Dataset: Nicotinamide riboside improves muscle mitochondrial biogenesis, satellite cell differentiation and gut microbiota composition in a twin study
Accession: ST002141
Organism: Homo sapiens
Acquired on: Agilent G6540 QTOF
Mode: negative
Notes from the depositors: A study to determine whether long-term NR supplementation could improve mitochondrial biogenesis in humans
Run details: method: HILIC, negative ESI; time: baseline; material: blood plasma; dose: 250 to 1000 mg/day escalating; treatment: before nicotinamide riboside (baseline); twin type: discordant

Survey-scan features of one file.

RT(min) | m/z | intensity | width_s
2.18 | 550.996 | 1.1e3 | 40
2.18 | 454.998 | 1.1e3 | 24
2.18 | 342.992 | 1.0e3 | 9
2.18 | 452.994 | 9.8e2 | 12
2.18 | 518.997 | 9.7e2 | 7
2.18 | 638.998 | 8.8e2 | 26
2.18 | 703.007 | 8.5e2 | 3
2.18 | 388.992 | 8.3e2 | 4
2.18 | 294.990 | 8.2e2 | 5
2.19 | 118.993 | 1.0e3 | 15
2.19 | 394.989 | 1.0e3 | 21
2.19 | 296.995 | 9.5e2 | 6
2.19 | 392.993 | 9.5e2 | 17
2.19 | 851.004 | 8.0e2 | 8
2.20 | 476.996 | 9.7e2 | 22
2.20 | 600.997 | 9.2e2 | 7
2.20 | 292.988 | 8.1e2 | 10
2.20 | 670.999 | 7.9e2 | 32
2.21 | 506.992 | 9.9e2 | 10
2.21 | 488.992 | 9.8e2 | 20
2.21 | 588.997 | 8.4e2 | 14
2.21 | 849.005 | 8.3e2 | 14
2.21 | 734.997 | 7.9e2 | 19
2.22 | 346.993 | 9.8e2 | 9
2.22 | 538.998 | 8.6e2 | 15
2.22 | 794.994 | 8.5e2 | 8
2.22 | 811.008 | 8.3e2 | 7
2.22 | 607.002 | 8.1e2 | 18
2.23 | 458.991 | 1.1e3 | 17
2.23 | 382.997 | 9.4e2 | 6
2.23 | 604.991 | 8.9e2 | 4
2.23 | 725.005 | 8.5e2 | 23
2.23 | 696.998 | 8.4e2 | 9
2.23 | 570.999 | 8.1e2 | 34
2.24 | 370.990 | 9.4e2 | 9
2.25 | 420.996 | 1.1e3 | 12
2.25 | 366.993 | 1.0e3 | 35
2.25 | 416.993 | 9.7e2 | 17
2.25 | 567.004 | 8.5e2 | 6
2.25 | 676.993 | 8.3e2 | 20
2.25 | 506.999 | 8.1e2 | 12
2.26 | 406.996 | 1.1e3 | 12
2.26 | 586.994 | 1.0e3 | 5
2.26 | 749.000 | 8.2e2 | 19
2.27 | 556.997 | 9.2e2 | 65
2.27 | 542.994 | 8.2e2 | 16
2.28 | 492.996 | 1.1e3 | 61
2.28 | 370.995 | 1.1e3 | 12
2.28 | 534.998 | 1.1e3 | 48
2.28 | 601.008 | 8.9e2 | 4
2.28 | 614.999 | 8.6e2 | 15
2.28 | 528.997 | 8.4e2 | 8
2.29 | 452.997 | 1.1e3 | 18
2.29 | 645.001 | 1.0e3 | 17
2.29 | 705.001 | 9.4e2 | 21
2.29 | 537.005 | 9.1e2 | 5
2.30 | 300.994 | 1.0e3 | 4
2.30 | 703.002 | 9.6e2 | 23
2.30 | 624.997 | 9.1e2 | 25
2.30 | 635.001 | 8.2e2 | 4
2.30 | 608.996 | 8.1e2 | 18
2.31 | 422.995 | 1.1e3 | 29
2.31 | 332.999 | 9.5e2 | 10
2.31 | 360.990 | 9.1e2 | 8
2.31 | 719.001 | 8.9e2 | 28
2.31 | 611.000 | 8.8e2 | 54
2.31 | 546.997 | 8.5e2 | 21
2.31 | 405.001 | 8.2e2 | 6
2.31 | 228.992 | 8.0e2 | 41
2.31 | 758.997 | 7.9e2 | 23
2.32 | 494.993 | 9.0e2 | 18
2.32 | 386.991 | 8.8e2 | 6
2.32 | 574.996 | 8.4e2 | 26
2.32 | 398.997 | 8.0e2 | 14
2.33 | 350.994 | 1.1e3 | 4
2.33 | 655.000 | 8.8e2 | 16
2.33 | 640.998 | 8.4e2 | 16
2.33 | 388.992 | 8.3e2 | 4
2.34 | 384.993 | 1.2e3 | 24
2.34 | 552.997 | 1.0e3 | 56
2.34 | 352.988 | 1.0e3 | 5
2.34 | 296.994 | 9.4e2 | 7
2.34 | 316.989 | 9.0e2 | 13
2.34 | 659.013 | 8.3e2 | 6
2.35 | 516.996 | 1.2e3 | 21
2.35 | 504.999 | 1.1e3 | 34
2.35 | 582.996 | 1.0e3 | 20
2.35 | 580.993 | 9.7e2 | 8
2.35 | 712.995 | 9.1e2 | 11
2.35 | 406.991 | 8.9e2 | 10
2.35 | 623.003 | 8.8e2 | 9
2.35 | 423.001 | 8.7e2 | 4
2.35 | 493.003 | 8.3e2 | 4
2.35 | 498.998 | 8.1e2 | 5
2.36 | 526.996 | 1.0e3 | 24
2.36 | 368.997 | 9.6e2 | 4
2.36 | 618.998 | 9.4e2 | 23
2.36 | 729.006 | 8.8e2 | 24
2.37 | 576.995 | 1.0e3 | 18
2.37 | 665.003 | 9.8e2 | 7
2.37 | 558.992 | 9.3e2 | 6
2.37 | 442.994 | 9.2e2 | 20
2.37 | 183.016 | 8.1e2 | 5
2.38 | 402.998 | 9.1e2 | 20
2.38 | 378.998 | 8.6e2 | 20
2.38 | 600.993 | 8.5e2 | 9
2.38 | 661.003 | 8.4e2 | 16
2.39 | 500.990 | 1.2e3 | 6
2.39 | 604.993 | 9.2e2 | 7
2.39 | 727.000 | 8.1e2 | 5
2.40 | 426.987 | 1.1e3 | 4
2.40 | 540.994 | 9.8e2 | 23
2.41 | 482.996 | 1.2e3 | 17
2.41 | 584.997 | 1.0e3 | 51
2.41 | 412.996 | 9.8e2 | 13
2.41 | 817.002 | 9.1e2 | 21
2.41 | 667.001 | 8.3e2 | 44
2.41 | 364.989 | 7.9e2 | 10
2.42 | 342.984 | 9.7e2 | 18
2.42 | 585.001 | 9.6e2 | 4
2.42 | 460.997 | 8.9e2 | 16
2.42 | 615.007 | 8.1e2 | 9
2.43 | 274.992 | 9.5e2 | 21
2.43 | 522.991 | 9.5e2 | 18
2.43 | 518.998 | 9.5e2 | 24
2.43 | 746.994 | 8.5e2 | 7
2.43 | 743.002 | 8.3e2 | 40
2.44 | 430.991 | 8.8e2 | 6
2.44 | 562.994 | 8.6e2 | 7
2.44 | 791.010 | 8.1e2 | 12
2.45 | 438.998 | 1.0e3 | 20
2.45 | 306.997 | 9.1e2 | 13
2.45 | 524.999 | 9.0e2 | 15
2.45 | 665.003 | 8.1e2 | 21
2.46 | 462.994 | 1.2e3 | 35
2.46 | 366.996 | 9.9e2 | 15
2.46 | 528.996 | 9.7e2 | 14
2.46 | 602.995 | 8.6e2 | 30
2.46 | 532.996 | 8.2e2 | 7
2.46 | 740.997 | 8.0e2 | 15
2.47 | 707.001 | 1.0e3 | 28
2.47 | 622.994 | 9.8e2 | 11
2.47 | 380.998 | 9.3e2 | 21
2.47 | 683.003 | 9.1e2 | 29
2.47 | 652.993 | 9.0e2 | 5
2.48 | 613.000 | 1.0e3 | 28
2.48 | 563.000 | 1.0e3 | 17
2.48 | 341.002 | 9.6e2 | 4
2.48 | 344.989 | 9.2e2 | 18
2.48 | 404.993 | 9.2e2 | 11
2.48 | 236.981 | 8.8e2 | 50
2.48 | 709.001 | 8.8e2 | 30
2.48 | 474.994 | 8.4e2 | 15
2.49 | 194.989 | 1.3e3 | 24
2.49 | 332.995 | 1.2e3 | 24
2.49 | 500.995 | 1.2e3 | 59
2.49 | 705.002 | 1.0e3 | 43
2.49 | 514.998 | 9.9e2 | 35
2.49 | 651.006 | 9.6e2 | 19
2.49 | 478.995 | 9.6e2 | 17
2.49 | 620.995 | 9.2e2 | 16
2.49 | 619.007 | 9.2e2 | 8
2.49 | 729.001 | 9.1e2 | 21
2.49 | 590.999 | 9.0e2 | 13
2.49 | 302.988 | 8.5e2 | 13
2.49 | 765.007 | 8.2e2 | 15
2.49 | 292.988 | 8.1e2 | 29
2.50 | 641.005 | 1.2e3 | 6
2.50 | 538.993 | 1.2e3 | 25
2.50 | 456.995 | 1.1e3 | 11
2.50 | 458.990 | 1.1e3 | 4
2.50 | 524.994 | 1.1e3 | 18
2.50 | 554.998 | 1.1e3 | 52
2.50 | 454.993 | 1.0e3 | 5
2.50 | 508.993 | 1.0e3 | 29
2.50 | 679.000 | 1.0e3 | 32
2.50 | 597.001 | 9.5e2 | 29
2.50 | 606.998 | 9.4e2 | 28
2.50 | 362.994 | 9.2e2 | 16
2.50 | 644.996 | 9.0e2 | 15
2.50 | 656.998 | 8.8e2 | 27
2.50 | 180.989 | 8.7e2 | 16
2.50 | 278.990 | 8.4e2 | 9
2.50 | 266.991 | 8.0e2 | 9
2.51 | 386.992 | 1.1e3 | 20
2.51 | 566.995 | 1.1e3 | 11
2.51 | 388.998 | 1.1e3 | 4
2.51 | 346.995 | 1.1e3 | 19
2.51 | 382.995 | 1.1e3 | 17
2.51 | 681.001 | 1.1e3 | 76
2.51 | 520.995 | 1.0e3 | 32
2.51 | 480.998 | 1.0e3 | 10
2.51 | 604.999 | 1.0e3 | 54
2.51 | 645.010 | 1.0e3 | 8
2.51 | 416.995 | 9.7e2 | 17
2.51 | 304.987 | 9.6e2 | 12
2.51 | 565.002 | 9.5e2 | 16
2.51 | 629.001 | 9.4e2 | 34
2.51 | 201.035 | 9.4e2 | 4
2.51 | 507.001 | 9.4e2 | 3
2.51 | 715.001 | 9.4e2 | 35
2.51 | 593.002 | 9.0e2 | 20
2.51 | 577.004 | 8.8e2 | 8
2.51 | 348.993 | 8.6e2 | 6
2.51 | 527.008 | 8.5e2 | 8
2.51 | 891.005 | 8.4e2 | 13
2.51 | 801.006 | 8.3e2 | 15
2.51 | 552.990 | 8.1e2 | 4
2.51 | 791.002 | 8.0e2 | 6
2.52 | 450.997 | 1.2e3 | 23
2.52 | 476.990 | 1.1e3 | 31
2.52 | 572.997 | 1.1e3 | 39
2.52 | 548.997 | 1.0e3 | 23
2.52 | 118.992 | 1.0e3 | 6
2.52 | 434.996 | 9.6e2 | 7
2.52 | 274.996 | 9.3e2 | 9
2.52 | 594.999 | 9.1e2 | 20
2.52 | 672.999 | 9.1e2 | 34
2.52 | 766.998 | 8.9e2 | 18
2.52 | 587.005 | 8.4e2 | 4
2.52 | 330.999 | 8.4e2 | 9
2.52 | 550.990 | 8.3e2 | 7
2.53 | 636.999 | 1.2e3 | 15
2.53 | 350.992 | 1.1e3 | 23
2.53 | 318.987 | 1.1e3 | 13
2.53 | 487.001 | 1.0e3 | 9
2.53 | 488.990 | 9.4e2 | 7
2.53 | 340.998 | 8.8e2 | 4
2.53 | 242.989 | 8.2e2 | 23
2.53 | 556.995 | 8.0e2 | 4
2.54 | 324.992 | 1.1e3 | 59
2.54 | 296.998 | 1.1e3 | 35
2.54 | 531.000 | 1.1e3 | 61
2.54 | 191.019 | 1.1e3 | 6
2.54 | 598.997 | 1.1e3 | 24
2.54 | 423.001 | 1.0e3 | 13
2.54 | 259.002 | 1.0e3 | 9
2.54 | 552.996 | 9.7e2 | 20
2.54 | 579.004 | 9.4e2 | 6
2.54 | 687.005 | 8.8e2 | 21
2.55 | 456.995 | 1.2e3 | 39
2.55 | 494.998 | 1.1e3 | 10
2.55 | 250.993 | 9.8e2 | 6
2.55 | 634.999 | 9.7e2 | 33
2.56 | 322.993 | 1.1e3 | 13
2.56 | 498.997 | 1.1e3 | 10
2.56 | 336.993 | 1.0e3 | 12
2.56 | 643.002 | 8.5e2 | 18
2.56 | 779.005 | 8.2e2 | 15
2.57 | 406.993 | 1.1e3 | 15
2.57 | 354.990 | 9.6e2 | 6
2.57 | 723.000 | 9.1e2 | 15
2.57 | 663.005 | 8.8e2 | 13
2.57 | 443.000 | 8.4e2 | 4
2.57 | 781.005 | 8.2e2 | 25
2.57 | 608.998 | 8.1e2 | 39
2.57 | 622.999 | 8.0e2 | 36
2.58 | 370.994 | 9.2e2 | 10
2.58 | 586.996 | 9.1e2 | 4
2.58 | 384.997 | 9.1e2 | 5
2.58 | 322.995 | 9.0e2 | 6
2.58 | 446.999 | 8.9e2 | 4
2.59 | 396.995 | 1.2e3 | 28
2.59 | 666.989 | 1.0e3 | 7
2.59 | 430.997 | 8.7e2 | 6
2.60 | 394.992 | 9.9e2 | 24
2.60 | 435.000 | 8.5e2 | 7
2.60 | 711.001 | 8.5e2 | 62
2.60 | 774.994 | 8.2e2 | 4
2.60 | 444.989 | 8.1e2 | 3
2.60 | 617.004 | 8.1e2 | 10
2.60 | 817.003 | 7.9e2 | 36
2.61 | 532.997 | 9.8e2 | 12
2.62 | 420.995 | 1.2e3 | 39
2.62 | 274.992 | 1.1e3 | 6
2.62 | 482.996 | 9.6e2 | 37
2.62 | 405.000 | 9.3e2 | 9
2.62 | 638.994 | 8.0e2 | 9
2.64 | 568.996 | 1.0e3 | 23
2.64 | 588.991 | 9.2e2 | 5
2.64 | 396.991 | 8.6e2 | 6
2.65 | 502.999 | 9.4e2 | 40
2.65 | 566.993 | 9.3e2 | 7
2.65 | 454.996 | 8.9e2 | 9
2.65 | 492.993 | 8.0e2 | 13
2.66 | 342.030 | 1.1e3 | 9
2.66 | 318.986 | 1.1e3 | 24
2.66 | 226.997 | 9.7e2 | 7
2.66 | 412.993 | 8.5e2 | 7
2.66 | 701.006 | 8.5e2 | 15
2.66 | 388.998 | 8.3e2 | 7
2.66 | 298.994 | 8.2e2 | 13
2.67 | 769.002 | 8.7e2 | 24
2.68 | 488.994 | 8.8e2 | 9
2.68 | 639.004 | 8.1e2 | 11
2.69 | 226.993 | 1.1e3 | 7
2.69 | 474.997 | 1.1e3 | 11
2.69 | 306.997 | 9.7e2 | 6
2.69 | 697.003 | 8.9e2 | 43
2.69 | 603.004 | 8.9e2 | 4
2.70 | 512.999 | 9.9e2 | 16
2.70 | 614.999 | 9.9e2 | 35
2.70 | 484.991 | 9.8e2 | 9
2.70 | 436.990 | 9.6e2 | 5
2.70 | 540.996 | 9.6e2 | 12
2.70 | 502.993 | 8.7e2 | 8
2.70 | 497.001 | 8.7e2 | 9
2.70 | 708.994 | 8.6e2 | 7
2.70 | 693.004 | 8.5e2 | 4
2.70 | 640.997 | 8.3e2 | 15
2.70 | 364.988 | 8.3e2 | 6
2.71 | 422.996 | 1.2e3 | 9
2.71 | 616.999 | 8.7e2 | 32
2.71 | 372.996 | 8.7e2 | 4
2.71 | 733.005 | 8.3e2 | 4
2.72 | 314.993 | 1.2e3 | 10
2.72 | 388.988 | 1.1e3 | 3
2.72 | 472.998 | 1.1e3 | 72
2.72 | 694.997 | 1.0e3 | 12
2.72 | 366.992 | 9.2e2 | 7
2.72 | 430.996 | 9.1e2 | 23
2.72 | 426.988 | 8.8e2 | 7
2.72 | 510.994 | 8.8e2 | 8
2.72 | 424.989 | 8.6e2 | 6
2.72 | 747.003 | 8.2e2 | 39
2.73 | 418.995 | 9.7e2 | 15
2.73 | 404.995 | 8.0e2 | 7
2.74 | 368.993 | 1.1e3 | 12
2.74 | 392.988 | 1.0e3 | 9
2.74 | 544.995 | 9.3e2 | 27
2.74 | 438.996 | 9.1e2 | 17
2.74 | 405.002 | 8.6e2 | 9
2.74 | 402.992 | 8.2e2 | 10
2.74 | 618.997 | 8.1e2 | 13
2.74 | 831.010 | 8.0e2 | 7
2.75 | 262.993 | 1.0e3 | 26
2.75 | 550.990 | 8.9e2 | 6
2.75 | 721.006 | 8.4e2 | 20
2.75 | 663.000 | 8.4e2 | 15
2.76 | 344.983 | 1.2e3 | 10
2.76 | 506.994 | 1.1e3 | 9
2.76 | 394.987 | 9.8e2 | 12
2.76 | 558.989 | 9.1e2 | 6
2.76 | 460.992 | 8.5e2 | 9
2.76 | 556.991 | 8.4e2 | 9
2.76 | 476.999 | 8.2e2 | 7
2.76 | 342.993 | 8.0e2 | 6
2.77 | 341.001 | 1.2e3 | 5
2.77 | 302.991 | 8.8e2 | 8
2.77 | 589.003 | 8.4e2 | 6
2.77 | 731.001 | 8.2e2 | 29
2.77 | 570.998 | 7.9e2 | 14
2.78 | 458.993 | 1.3e3 | 45
2.78 | 250.994 | 1.1e3 | 15
2.78 | 446.994 | 1.0e3 | 17
2.78 | 436.996 | 9.5e2 | 4
2.78 | 785.001 | 9.5e2 | 26
2.78 | 450.996 | 9.3e2 | 6
2.78 | 418.988 | 8.7e2 | 4
2.78 | 702.998 | 7.9e2 | 28
2.79 | 647.002 | 1.1e3 | 21
2.79 | 415.001 | 1.0e3 | 4
2.79 | 410.989 | 9.7e2 | 8
2.79 | 316.990 | 9.4e2 | 6
2.79 | 554.995 | 8.8e2 | 9
2.79 | 424.994 | 8.7e2 | 9
2.79 | 259.002 | 8.2e2 | 6
2.80 | 490.989 | 9.8e2 | 10
2.80 | 274.995 | 8.4e2 | 4
2.80 | 658.999 | 8.2e2 | 35
2.80 | 489.002 | 8.1e2 | 4
2.81 | 268.989 | 1.1e3 | 6
2.81 | 596.997 | 1.1e3 | 29
2.81 | 466.995 | 1.0e3 | 40
2.81 | 396.993 | 1.0e3 | 9
2.81 | 226.995 | 9.5e2 | 6
2.81 | 649.004 | 8.9e2 | 13
2.81 | 356.994 | 8.2e2 | 5
2.82 | 442.996 | 1.0e3 | 6
2.82 | 661.003 | 9.1e2 | 41
2.82 | 727.002 | 9.0e2 | 25
2.82 | 487.003 | 8.8e2 | 7
2.82 | 637.004 | 8.7e2 | 7
2.82 | 621.004 | 8.5e2 | 8
2.83 | 535.003 | 1.1e3 | 9
2.83 | 512.996 | 9.1e2 | 17
2.83 | 687.000 | 8.1e2 | 38
2.84 | 508.987 | 1.0e3 | 2
2.84 | 505.003 | 9.2e2 | 5
2.84 | 541.005 | 9.0e2 | 10
2.84 | 527.000 | 8.9e2 | 8
2.84 | 250.990 | 8.8e2 | 6
2.84 | 228.992 | 8.7e2 | 24
2.84 | 380.990 | 8.1e2 | 4
2.85 | 338.997 | 1.1e3 | 18
2.85 | 320.999 | 1.0e3 | 27
2.85 | 562.997 | 9.9e2 | 12
2.85 | 242.991 | 9.0e2 | 8
2.85 | 510.995 | 8.7e2 | 14
2.85 | 546.997 | 8.7e2 | 23
